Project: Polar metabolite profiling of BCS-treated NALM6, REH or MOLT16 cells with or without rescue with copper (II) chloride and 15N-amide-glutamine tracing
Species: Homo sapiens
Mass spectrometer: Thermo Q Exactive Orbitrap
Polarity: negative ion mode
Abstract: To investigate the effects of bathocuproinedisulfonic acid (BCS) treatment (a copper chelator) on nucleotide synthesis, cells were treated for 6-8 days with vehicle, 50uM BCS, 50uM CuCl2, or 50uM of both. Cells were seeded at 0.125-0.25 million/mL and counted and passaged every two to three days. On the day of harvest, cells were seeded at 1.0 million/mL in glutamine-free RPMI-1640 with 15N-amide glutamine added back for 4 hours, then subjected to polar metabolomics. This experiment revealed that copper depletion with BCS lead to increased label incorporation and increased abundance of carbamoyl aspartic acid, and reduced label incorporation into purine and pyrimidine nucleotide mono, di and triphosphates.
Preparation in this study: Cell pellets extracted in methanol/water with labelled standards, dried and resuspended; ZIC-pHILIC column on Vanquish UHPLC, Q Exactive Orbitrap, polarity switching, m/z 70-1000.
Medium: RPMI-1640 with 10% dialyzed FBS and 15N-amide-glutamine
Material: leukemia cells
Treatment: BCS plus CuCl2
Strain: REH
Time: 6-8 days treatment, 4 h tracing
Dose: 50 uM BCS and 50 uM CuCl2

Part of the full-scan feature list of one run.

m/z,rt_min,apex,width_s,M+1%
267.099,2.44,2.0e5,4,-
385.035,2.44,1.9e5,5,-
254.698,2.44,1.9e5,3,-
683.038,2.44,1.8e5,9,29
413.953,2.44,1.8e5,13,-
83.025,2.44,1.7e5,7,-
259.156,2.44,1.7e5,6,-
497.094,2.46,1.2e6,10,21
241.145,2.46,1.1e6,10,14
278.013,2.46,4.0e5,29,-
471.993,2.46,1.8e5,10,-
112.042,2.46,9.2e5,9,-
109.042,2.46,6.6e5,77,-
106.018,2.46,6.4e5,15,-
95.025,2.46,6.1e5,7,-
157.088,2.46,4.7e5,34,-
140.037,2.46,4.4e5,16,-
93.046,2.46,4.4e5,9,-
229.024,2.46,3.6e5,38,-
110.026,2.46,3.0e5,19,-
123.022,2.46,2.6e5,19,-
257.982,2.46,2.4e5,13,-
82.030,2.46,2.1e5,9,-
838.560,2.46,1.6e5,6,-
362.046,2.48,2.6e5,20,-
822.580,2.48,2.2e5,23,-
285.995,2.48,2.2e5,16,-
471.033,2.48,2.2e5,7,-
419.004,2.48,1.9e5,38,-
147.058,2.51,1.3e6,34,-
177.032,2.51,8.0e5,44,-
259.043,2.51,4.1e5,12,51
79.957,2.51,2.8e5,6,-
620.041,2.51,2.7e5,16,37
258.920,2.51,2.5e5,7,-
182.988,2.53,2.3e6,20,8
260.530,2.53,2.1e6,17,-
577.123,2.53,6.3e5,22,-
383.977,2.53,5.9e5,12,16
591.159,2.53,5.5e5,22,-
